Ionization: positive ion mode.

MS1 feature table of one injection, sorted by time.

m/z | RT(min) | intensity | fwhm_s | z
256.950 | 11.00 | 2.6e3 | 16 | -
142.965 | 11.01 | 9.3e3 | 4 | -
336.909 | 11.01 | 3.9e3 | 33 | -
200.995 | 11.01 | 1.0e4 | 37 | -
195.957 | 11.01 | 4.8e3 | 16 | -
323.878 | 11.01 | 4.1e3 | 31 | -
246.864 | 11.01 | 2.9e3 | 7 | -
266.878 | 11.01 | 2.2e3 | 11 | -
111.971 | 11.02 | 9.0e3 | 3 | -
272.933 | 11.02 | 2.7e3 | 6 | -
288.920 | 11.02 | 2.4e3 | 7 | -
279.910 | 11.02 | 3.1e3 | 11 | -
72.937 | 11.04 | 2.6e3 | 33 | -
277.863 | 11.05 | 3.0e3 | 3 | -
259.895 | 11.06 | 6.5e3 | 3 | -
231.901 | 11.07 | 2.6e3 | 5 | -
260.922 | 11.07 | 3.9e3 | 11 | -
295.880 | 11.07 | 3.1e3 | 41 | -
305.901 | 11.09 | 4.6e3 | 24 | -
216.086 | 11.09 | 2.5e3 | 9 | -
297.875 | 11.09 | 2.3e3 | 5 | -
298.040 | 11.09 | 4.3e3 | 4 | -
275.888 | 11.09 | 2.1e3 | 4 | -
142.965 | 11.10 | 9.6e3 | 3 | -
193.927 | 11.11 | 2.5e3 | 4 | -
261.898 | 11.11 | 3.7e3 | 4 | -
297.868 | 11.11 | 2.1e3 | 7 | -
279.907 | 11.12 | 3.1e3 | 6 | -
142.972 | 11.15 | 8.7e3 | 2 | -
231.904 | 11.15 | 2.4e3 | 3 | -
239.966 | 11.15 | 2.0e3 | 4 | -
155.975 | 11.15 | 3.6e3 | 8 | -
290.940 | 11.15 | 2.3e3 | 5 | -
266.882 | 11.16 | 2.1e3 | 6 | -
111.969 | 11.16 | 7.7e3 | 24 | -
177.950 | 11.17 | 8.5e3 | 36 | -
261.895 | 11.17 | 3.4e3 | 3 | -
260.925 | 11.17 | 3.3e3 | 14 | -
297.876 | 11.18 | 2.5e3 | 6 | -
275.888 | 11.18 | 2.1e3 | 13 | -
277.870 | 11.19 | 2.5e3 | 3 | -
195.957 | 11.22 | 4.7e3 | 18 | -
261.898 | 11.22 | 3.5e3 | 3 | -
220.163 | 11.22 | 2.3e3 | 2 | 1
247.894 | 11.22 | 3.0e3 | 3 | -
261.895 | 11.23 | 3.2e3 | 3 | -
272.933 | 11.23 | 2.9e3 | 9 | -
166.472 | 11.23 | 2.1e3 | 3 | -
155.975 | 11.24 | 3.1e3 | 3 | -
247.891 | 11.26 | 3.2e3 | 9 | -
231.907 | 11.26 | 2.5e3 | 3 | -
261.898 | 11.29 | 3.2e3 | 4 | -
231.904 | 11.29 | 2.6e3 | 3 | -
216.083 | 11.29 | 2.5e3 | 2 | -
266.882 | 11.30 | 2.6e3 | 3 | -
173.000 | 11.31 | 7.5e3 | 37 | -
216.086 | 11.33 | 2.3e3 | 1 | -
169.045 | 11.33 | 2.1e3 | 22 | -
194.156 | 11.33 | 4.6e3 | 2 | -
279.910 | 11.33 | 3.2e3 | 2 | -
325.915 | 11.35 | 3.0e3 | 68 | -
130.015 | 11.35 | 2.6e3 | 2 | -
255.006 | 11.35 | 2.3e3 | 4 | -
297.875 | 11.35 | 2.1e3 | 3 | -
239.966 | 11.36 | 2.2e3 | 5 | -
261.895 | 11.36 | 3.2e3 | 5 | -
266.882 | 11.36 | 2.2e3 | 3 | -
220.169 | 11.37 | 3.1e3 | 3 | -
231.907 | 11.38 | 2.6e3 | 2 | -
220.166 | 11.41 | 3.1e3 | 3 | -
195.956 | 11.41 | 4.2e3 | 2 | -
279.907 | 11.43 | 3.4e3 | 6 | -
169.048 | 11.43 | 2.1e3 | 5 | -
130.014 | 11.44 | 2.7e3 | 3 | -
216.086 | 11.44 | 2.7e3 | 2 | -
145.001 | 11.44 | 2.4e3 | 14 | -
195.961 | 11.45 | 4.4e3 | 13 | -
231.907 | 11.45 | 2.8e3 | 3 | -
220.169 | 11.46 | 3.4e3 | 10 | -
247.891 | 11.46 | 3.1e3 | 7 | -
260.925 | 11.47 | 3.0e3 | 4 | -
257.975 | 11.48 | 3.7e3 | 5 | -
255.006 | 11.48 | 2.2e3 | 4 | -
198.941 | 11.50 | 1.2e4 | 1 | -
188.920 | 11.50 | 1.0e4 | 2 | -
88.022 | 11.50 | 8.2e3 | 2 | -
350.836 | 11.50 | 7.6e3 | 1 | -
280.101 | 11.50 | 5.5e3 | 2 | -
368.846 | 11.50 | 5.3e3 | 2 | -
317.054 | 11.50 | 3.8e3 | 3 | -
192.943 | 11.50 | 3.3e3 | 2 | -
229.142 | 11.50 | 2.7e3 | 2 | -
302.077 | 11.50 | 2.4e3 | 2 | -
256.950 | 11.50 | 2.3e3 | 7 | -
216.954 | 11.50 | 2.2e3 | 3 | -
130.016 | 11.51 | 2.7e3 | 3 | -
260.925 | 11.52 | 2.9e3 | 15 | -
257.979 | 11.53 | 3.6e3 | 2 | -
112.956 | 11.55 | 3.4e3 | 13 | -
216.089 | 11.55 | 2.5e3 | 3 | -
272.933 | 11.59 | 3.4e3 | 20 | -
247.891 | 11.59 | 2.7e3 | 23 | -
357.077 | 11.59 | 2.2e3 | 21 | -
129.980 | 11.60 | 3.2e3 | 4 | -
255.010 | 11.60 | 2.3e3 | 3 | -
266.878 | 11.60 | 2.2e3 | 4 | -
279.907 | 11.60 | 3.2e3 | 7 | -
271.916 | 11.61 | 8.1e3 | 5 | -
276.899 | 11.62 | 2.3e3 | 7 | -
220.166 | 11.63 | 3.0e3 | 2 | -
216.089 | 11.63 | 2.6e3 | 3 | -
239.962 | 11.63 | 2.4e3 | 4 | -
195.957 | 11.64 | 3.7e3 | 6 | -
272.936 | 11.64 | 3.3e3 | 2 | -
202.012 | 11.64 | 2.3e3 | 27 | -
273.951 | 11.64 | 1.1e4 | 5 | -
231.907 | 11.65 | 3.2e3 | 8 | -
185.559 | 11.66 | 2.4e3 | 37 | -
261.898 | 11.67 | 2.7e3 | 12 | -
241.976 | 11.67 | 2.6e3 | 4 | -
218.974 | 11.68 | 3.9e3 | 7 | -
145.002 | 11.68 | 2.5e3 | 14 | -
257.979 | 11.69 | 4.3e3 | 3 | -
266.882 | 11.69 | 2.2e3 | 3 | -
112.978 | 11.70 | 2.8e3 | 4 | -
273.955 | 11.71 | 1.1e4 | 3 | -
271.916 | 11.71 | 7.3e3 | 13 | -
195.961 | 11.71 | 3.4e3 | 4 | -
357.081 | 11.71 | 2.4e3 | 7 | -
279.907 | 11.72 | 3.2e3 | 17 | -
239.966 | 11.72 | 2.7e3 | 8 | -
257.975 | 11.72 | 4.0e3 | 12 | -
309.939 | 11.72 | 2.1e3 | 63 | -
273.951 | 11.73 | 1.1e4 | 2 | -
260.922 | 11.74 | 2.4e3 | 3 | -
271.913 | 11.76 | 6.5e3 | 4 | -
220.166 | 11.76 | 3.2e3 | 5 | -
114.966 | 11.76 | 2.7e3 | 14 | -
216.089 | 11.77 | 2.6e3 | 3 | -
216.086 | 11.77 | 2.5e3 | 3 | -
273.955 | 11.78 | 1.1e4 | 10 | -
220.023 | 11.78 | 4.2e3 | 29 | -
239.962 | 11.79 | 2.4e3 | 3 | -
202.016 | 11.79 | 2.1e3 | 3 | -
261.895 | 11.80 | 2.2e3 | 2 | -
239.969 | 11.81 | 2.3e3 | 3 | -
220.169 | 11.83 | 3.4e3 | 4 | -
260.925 | 11.83 | 2.4e3 | 11 | -
195.958 | 11.83 | 3.4e3 | 8 | -
274.965 | 11.83 | 2.7e3 | 10 | -
357.081 | 11.84 | 2.4e3 | 3 | -
255.010 | 11.84 | 2.3e3 | 9 | -
172.998 | 11.85 | 4.5e3 | 2 | -
216.083 | 11.85 | 2.6e3 | 4 | -
145.000 | 11.90 | 2.4e3 | 3 | -
339.069 | 11.90 | 2.0e3 | 77 | -
216.086 | 11.91 | 2.8e3 | 2 | -
236.942 | 11.93 | 4.4e3 | 4 | -
195.959 | 11.93 | 3.7e3 | 4 | -
220.169 | 11.93 | 3.4e3 | 6 | -
145.006 | 11.93 | 2.5e3 | 4 | -
169.045 | 11.95 | 2.3e3 | 26 | -
357.074 | 11.96 | 2.4e3 | 3 | -
